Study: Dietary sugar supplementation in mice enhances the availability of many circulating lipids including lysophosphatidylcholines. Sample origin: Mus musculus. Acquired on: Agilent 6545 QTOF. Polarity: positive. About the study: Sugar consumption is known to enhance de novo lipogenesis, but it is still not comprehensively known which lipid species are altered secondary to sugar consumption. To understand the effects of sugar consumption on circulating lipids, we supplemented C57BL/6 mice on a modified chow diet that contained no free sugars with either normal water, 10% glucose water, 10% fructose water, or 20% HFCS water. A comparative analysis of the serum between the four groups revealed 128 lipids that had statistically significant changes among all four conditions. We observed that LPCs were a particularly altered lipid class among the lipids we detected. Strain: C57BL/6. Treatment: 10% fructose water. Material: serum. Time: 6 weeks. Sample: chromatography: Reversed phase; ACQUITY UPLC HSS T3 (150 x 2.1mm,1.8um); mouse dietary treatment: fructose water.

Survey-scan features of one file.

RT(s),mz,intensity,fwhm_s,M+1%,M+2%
614,924.8,4.3e2,10,-,-
614,632.8,4.1e2,21,-,-
614,404.4,3.8e2,4,-,-
614,726.8,3.7e2,9,-,-
614,440.4,3.0e2,3,-,-
614,588.8,2.7e2,3,-,-
614,892.5,2.5e2,2,-,-
614,572.9,1.6e3,179,-,-
614,594.8,1.5e3,202,-,-
614,770.8,1.1e3,11,-,-
614,408.3,1.1e3,9,-,-
614,214.9,6.1e2,15,-,-
614,814.8,6.1e2,82,-,-
614,1166.7,4.7e2,12,-,-
614,390.9,4.4e2,4,-,-
614,456.8,4.1e2,56,-,-
614,808.8,4.0e2,7,-,-
614,263.2,3.6e2,8,-,-
615,306.3,1.3e3,5,-,-
615,266.2,4.6e2,4,-,-
615,1122.7,4.1e2,5,-,-
615,228.2,3.9e2,12,-,-
615,286.3,2.7e2,3,-,-
615,301.2,6.2e2,9,-,-
615,1034.7,3.4e2,6,-,-
616,1188.7,2.8e2,6,-,-
616,747.5,7.1e2,8,-,-
617,565.5,4.2e2,8,-,-
617,638.0,2.5e2,3,-,-
618,748.0,6.7e2,9,-,-
619,563.6,5.5e2,12,-,-
619,224.9,3.4e2,6,-,-
619,892.5,3.0e2,6,-,-
621,654.8,2.5e2,3,-,-
622,725.5,1.1e3,7,41,-
622,726.0,1.0e3,7,29,-
622,716.4,4.4e2,17,-,-
623,414.4,3.3e2,9,-,-
624,836.8,4.3e2,17,-,-
625,257.3,3.0e2,3,-,-
626,458.4,1.0e3,7,33,-
626,528.4,3.5e2,47,-,-
627,703.5,1.6e3,7,42,-
627,571.9,4.6e2,4,-,-
627,1144.7,3.0e2,4,-,-
627,473.4,4.7e2,17,-,-
628,704.0,1.2e3,6,-,-
628,892.5,3.8e2,4,-,-
628,236.9,3.6e2,9,-,-
628,632.8,3.2e2,3,-,-
629,792.8,7.5e2,12,-,-
629,224.9,3.6e2,8,-,-
629,748.8,5.4e2,7,-,-
629,568.5,3.6e2,3,-,-
629,880.7,3.0e2,3,-,-
632,484.4,3.4e2,11,-,-
632,283.3,1.4e3,10,-,-
632,682.5,6.7e2,7,-,-
633,682.0,1.3e3,7,27,-
633,634.4,3.0e2,5,-,-
634,748.8,5.5e2,13,-,-
634,528.4,4.3e2,29,-,-
635,619.6,1.0e3,5,-,-
635,792.8,6.2e2,4,-,-
635,672.4,2.7e2,3,-,-
636,592.6,4.1e2,6,-,-
636,620.6,5.6e2,5,-,-
636,293.3,3.5e2,6,-,-
636,527.4,3.5e2,8,-,-
637,591.6,8.8e2,8,-,-
637,892.5,3.4e2,14,-,-
638,792.8,6.3e2,3,-,-
638,660.0,1.5e3,7,-,-
638,332.3,1.1e3,5,-,-
638,214.9,4.7e2,14,-,-
639,283.3,1.5e3,7,-,-
639,304.3,6.1e2,5,-,-
639,408.3,4.0e2,2,-,-
640,430.4,4.3e2,3,-,-
640,434.8,4.2e2,50,-,-
640,792.8,6.0e2,2,-,-
640,384.4,4.6e2,3,-,-
640,632.8,2.8e2,10,-,-
641,725.5,4.2e2,17,-,-
641,571.9,3.4e2,12,-,-
641,236.9,3.0e2,6,-,-
642,383.4,1.1e3,5,-,-
642,423.3,1.0e3,6,32,-
642,716.4,4.4e2,11,-,-
642,682.7,3.3e2,9,-,-
642,880.7,2.6e2,4,-,-
642,792.8,6.2e2,47,-,-
642,505.4,4.8e2,20,-,-
642,848.5,4.0e2,30,-,-
643,804.5,4.6e2,189,-,-
643,458.4,4.6e2,4,-,-
644,748.8,5.0e2,6,-,-
644,990.7,3.5e2,13,-,-
645,473.4,3.9e2,4,-,-
645,549.9,3.1e2,7,-,-
646,704.5,4.3e2,9,-,-
647,858.7,3.4e2,3,-,-
648,616.5,1.1e3,7,-,-
652,748.8,3.5e2,4,-,-
654,593.9,1.5e3,7,-,-
655,990.7,4.0e2,24,-,-
655,1168.9,2.8e2,4,-,-
656,716.4,2.6e2,4,-,-
656,858.7,3.1e2,4,-,-
656,748.8,2.7e2,2,-,-
657,505.4,3.5e2,11,-,-
657,704.0,2.5e2,4,-,-
658,682.0,3.3e2,2,-,-
659,836.8,4.8e2,106,-,-
659,748.8,4.4e2,4,-,-
660,571.9,1.4e3,7,-,-
660,484.4,3.2e2,5,-,-
660,527.9,2.8e2,2,-,-
661,1124.8,4.7e2,7,97,-
662,340.4,3.0e2,6,-,-
662,473.4,3.2e2,9,-,-
663,1012.7,3.0e2,10,-,-
664,748.8,4.1e2,7,-,-
664,682.0,3.1e2,8,-,-
664,606.5,3.7e2,9,-,-
664,412.9,3.6e2,22,-,-
665,704.5,4.1e2,16,-,-
665,610.8,3.3e2,3,-,-
665,336.3,1.2e3,6,-,-
665,892.5,3.6e2,15,-,-
665,224.9,3.0e2,5,-,-
666,550.4,4.4e2,6,-,-
666,946.8,3.7e2,19,-,-
666,1080.8,6.4e2,6,71,-
666,456.8,3.9e2,47,-,-
667,549.9,1.3e3,7,-,-
667,703.5,4.4e2,10,-,-
667,682.8,3.5e2,28,-,-
669,848.5,4.3e2,62,-,-
669,858.7,3.8e2,62,-,-
670,904.7,3.4e2,8,-,-
670,1012.7,2.9e2,7,-,-
670,628.2,5.7e2,4,50,-
670,748.8,4.6e2,6,-,-
672,630.2,2.5e2,4,-,-
673,527.9,1.3e3,6,-,-
673,1036.8,8.9e2,7,47,-
673,582.5,3.3e2,4,-,-
673,748.8,5.4e2,9,-,-
673,660.0,4.4e2,7,-,-
676,723.6,6.0e2,7,66,-
676,860.7,3.6e2,4,-,-
676,681.5,3.6e2,8,-,-
677,440.4,3.1e2,8,-,-
678,214.9,3.0e2,4,-,-
679,505.4,1.4e3,7,-,-
680,936.6,2.8e2,4,-,-
680,505.9,9.5e2,6,-,-
681,760.5,4.0e2,24,-,-
681,236.9,2.7e2,3,-,-
681,992.7,1.0e3,7,63,-
681,632.8,2.9e2,8,-,-
681,412.9,2.7e2,4,-,-
682,946.8,3.3e2,11,-,-
682,638.0,3.0e2,5,-,-
682,1012.7,2.9e2,9,-,-
682,224.9,3.0e2,5,-,-
684,434.8,4.2e2,7,-,-
685,336.3,8.8e2,14,-,-
685,440.5,7.0e2,7,-,-
685,483.4,1.1e3,6,41,-
685,527.9,3.1e2,5,-,-
686,340.4,7.8e2,17,-,-
686,483.9,6.5e2,6,-,-
686,659.5,4.0e2,10,-,-
686,948.7,1.3e3,6,55,-
686,682.8,4.9e2,67,-,-
686,636.0,3.2e2,5,-,-
687,860.7,2.9e2,14,-,-
687,236.9,3.3e2,5,-,-
688,440.5,5.8e2,2,-,-
688,990.7,3.4e2,21,-,-
689,748.8,4.0e2,13,-,-
689,635.5,4.0e2,9,-,-
689,704.5,3.6e2,7,-,-
690,440.5,7.1e2,4,-,-
690,892.5,3.1e2,9,-,-
691,1012.7,3.4e2,2,-,-
691,412.9,3.4e2,7,-,-
691,716.4,3.4e2,28,-,-
691,616.0,3.0e2,8,-,-
691,610.8,3.0e2,4,-,-
692,636.0,3.7e2,3,-,-
692,461.3,3.5e2,4,-,-
692,880.7,3.0e2,6,-,-
693,540.5,7.3e2,5,-,-
693,440.5,7.8e2,6,-,-
693,461.4,7.2e2,5,-,-
693,276.3,5.5e2,6,-,-
693,461.9,4.6e2,5,-,-
693,456.4,4.3e2,5,-,-
693,816.6,3.3e2,13,-,-
693,439.3,3.3e2,4,-,-
694,904.7,1.5e3,7,55,-
694,526.4,1.4e3,6,35,-
694,728.6,2.5e2,5,-,-
694,748.8,3.7e2,4,-,-
694,527.9,3.4e2,6,-,-
695,772.6,3.4e2,8,-,-
695,214.9,3.1e2,3,-,-
695,906.7,3.5e2,3,-,-
696,478.4,1.5e3,7,-,-
696,391.3,1.2e3,6,26,-
696,492.4,5.6e2,6,-,-
698,479.4,5.2e2,8,-,-
698,429.2,3.3e2,5,-,-
698,593.9,3.4e2,5,-,-
698,816.6,2.9e2,5,-,-
699,637.5,4.5e2,15,-,-
700,704.5,3.0e2,7,-,-
701,862.7,3.5e2,3,-,-
702,992.7,2.8e2,5,-,-
703,804.5,4.1e2,15,-,-
703,412.9,3.6e2,5,-,-
703,659.5,3.1e2,8,-,-
704,615.5,4.7e2,4,-,-
704,880.7,3.2e2,7,-,-
705,324.3,5.8e2,8,-,-
705,948.7,2.9e2,8,-,-
705,236.9,3.9e2,9,-,-
705,908.6,3.1e2,2,-,-
706,434.8,3.5e2,13,-,-
707,748.8,3.9e2,10,-,-
707,664.5,5.2e2,13,-,-
708,760.5,4.2e2,61,-,-
710,537.4,3.1e2,4,-,-
710,632.8,2.8e2,4,-,-
710,315.2,3.6e2,3,-,-
710,748.7,3.2e2,10,-,-
711,472.4,5.9e2,7,-,-
711,728.6,3.1e2,4,-,-
711,458.4,1.6e3,5,33,-
711,409.3,5.6e2,5,-,-
711,637.5,3.2e2,4,-,-
712,536.4,6.9e2,6,-,-
712,336.3,1.0e3,8,-,-
712,412.9,4.8e2,5,-,-
712,259.2,3.8e2,5,-,-
713,880.7,3.3e2,12,-,-
714,478.4,3.9e2,4,-,-
714,224.9,3.8e2,14,-,-
715,654.8,2.9e2,5,-,-
716,434.8,3.8e2,23,-,-
716,792.8,5.0e2,3,-,-
717,236.9,4.3e2,15,-,-
717,968.8,2.6e2,3,-,-
717,484.4,3.8e2,16,-,-
717,904.7,2.7e2,4,-,-
718,748.8,3.9e2,8,-,-
719,505.4,3.0e2,7,-,-
720,723.6,1.1e3,6,51,-
721,678.5,2.6e2,5,-,-
722,892.5,3.1e2,9,-,-
723,704.5,3.0e2,3,-,-
724,582.4,4.1e2,6,-,-
726,474.4,4.6e2,9,-,-
728,729.6,6.9e2,8,-,-
728,704.5,3.1e2,3,-,-
729,848.5,3.0e2,6,-,-
729,693.5,5.1e2,11,-,-
729,224.9,3.4e2,2,-,-
731,458.4,7.6e2,7,-,-
732,694.0,3.2e2,3,-,-
734,1094.8,7.2e2,14,-,-
734,484.4,3.2e2,21,-,-
734,1094.6,7.2e2,10,-,-
734,214.9,3.6e2,6,-,-
734,593.4,3.3e2,3,-,-
735,660.8,5.4e2,6,-,-
735,1095.1,6.7e2,15,-,-
735,704.5,3.2e2,9,-,-
735,880.7,2.7e2,6,-,-
736,748.7,3.6e2,7,-,-
736,632.8,3.0e2,4,-,-
738,1094.9,8.8e2,14,-,-
738,716.4,3.0e2,9,-,-
739,660.7,5.3e2,15,-,-
739,858.7,3.0e2,14,-,-
739,473.2,1.1e3,5,-,-
740,848.5,3.9e2,27,-,-
740,576.2,3.4e2,5,-,-
740,725.4,1.5e3,2,-,-
741,679.4,7.5e2,10,-,-
741,641.3,6.9e2,6,-,-
741,892.5,3.1e2,5,-,-
742,750.5,7.3e2,5,36,-
742,1279.6,4.7e2,4,94,-
742,876.5,3.4e2,3,-,-
742,902.6,7.7e2,6,49,-
742,1241.6,4.8e2,2,74,-
743,1258.6,9.5e2,4,62,-
743,819.3,4.0e2,4,-,-
743,680.4,7.1e2,7,36,-
744,565.2,6.2e2,6,-,-
747,704.5,4.0e2,9,-,-
748,550.9,2.8e2,6,-,-
748,723.1,4.2e2,6,-,-
748,892.5,3.5e2,6,-,-
749,880.7,3.6e2,6,-,-
750,434.8,3.5e2,7,-,-
750,722.6,3.3e2,5,-,-
750,542.4,4.9e2,4,-,-
750,572.4,4.7e2,11,-,-
750,760.5,3.7e2,18,-,-
750,684.6,3.3e2,6,-,-
751,701.5,3.5e2,3,-,-
752,733.6,5.9e2,7,73,-
752,286.9,2.8e2,10,-,-
753,728.6,3.2e2,9,-,-
753,748.7,2.9e2,3,-,-
757,716.4,3.5e2,17,-,-
757,224.9,4.6e2,29,-,-
757,684.6,3.7e2,4,-,-
758,385.2,4.8e2,6,-,-
758,430.4,3.5e2,7,-,-
758,382.4,3.3e2,3,-,-
759,712.5,6.1e2,4,-,-
760,572.4,3.3e2,4,-,-
760,1094.9,8.4e2,7,-,-
760,669.5,3.8e2,4,-,-
760,356.4,3.6e2,5,-,-
761,408.3,1.1e3,6,27,-
761,642.4,7.9e2,6,49,-
761,421.3,4.8e2,6,-,-
761,615.6,4.3e2,5,-,-
761,473.3,3.5e2,3,-,-
761,672.5,2.4e2,4,-,-
761,645.6,1.6e3,4,43,-
761,435.3,8.5e2,5,-,-
761,623.6,7.4e2,4,43,-
761,456.8,6.0e2,9,-,-
761,593.6,5.4e2,4,-,-
761,550.9,4.9e2,8,-,-
761,643.3,4.5e2,8,-,-
761,304.9,3.3e2,8,-,-
761,391.3,3.0e2,7,-,-
762,339.3,1.6e3,4,-,-
762,202.9,1.3e3,23,-,-
762,792.8,8.0e2,6,-,-
762,236.9,7.8e2,8,-,-
762,302.2,7.8e2,6,-,-
762,350.3,6.3e2,4,-,-
762,276.3,5.3e2,4,-,-
762,266.2,5.1e2,7,-,-
762,990.7,5.0e2,8,-,-
762,748.8,4.9e2,2,-,-
762,946.8,4.3e2,5,-,-
762,390.9,3.1e2,4,-,-
762,616.8,1.5e3,4,-,-
762,457.3,7.3e2,3,-,-
762,323.2,4.2e2,6,-,-
762,876.5,3.1e2,6,-,-
763,280.3,1.5e3,10,22,-
763,284.3,1.3e3,9,-,-
763,329.2,1.1e3,4,-,-
763,307.3,9.9e2,4,-,-
763,1095.1,8.4e2,7,-,-
763,214.9,7.1e2,9,-,-
763,434.8,6.0e2,12,-,-
763,836.8,5.0e2,28,-,-
763,405.3,3.3e2,3,-,-
763,594.8,1.4e3,6,-,-
763,572.9,1.1e3,9,-,-
763,412.9,4.8e2,11,-,-
763,285.3,4.3e2,4,-,-
763,257.3,3.7e2,4,-,-
763,632.8,3.6e2,10,-,-
763,278.2,3.5e2,6,-,-
763,654.8,3.2e2,6,-,-
764,638.8,8.1e2,27,-,-
764,748.8,5.0e2,2,-,-
764,968.8,4.2e2,8,-,-
764,848.5,3.8e2,10,-,-
764,1012.7,3.4e2,5,-,-
764,1095.3,6.7e2,6,-,-
764,671.6,6.0e2,3,-,-
764,1095.5,4.3e2,8,-,-
765,641.6,4.7e2,2,-,-
765,610.8,4.3e2,7,-,-
765,858.7,3.8e2,19,-,-
765,892.5,3.5e2,7,-,-
765,649.7,1.2e3,4,47,-
765,572.4,4.0e2,5,-,-
765,751.6,2.6e2,2,-,-
766,593.6,5.8e2,10,-,-
766,704.5,2.8e2,5,-,-
767,265.3,4.7e2,13,-,-
767,163.1,4.3e2,3,-,-
767,617.6,3.7e2,6,-,-
767,484.4,3.2e2,11,-,-
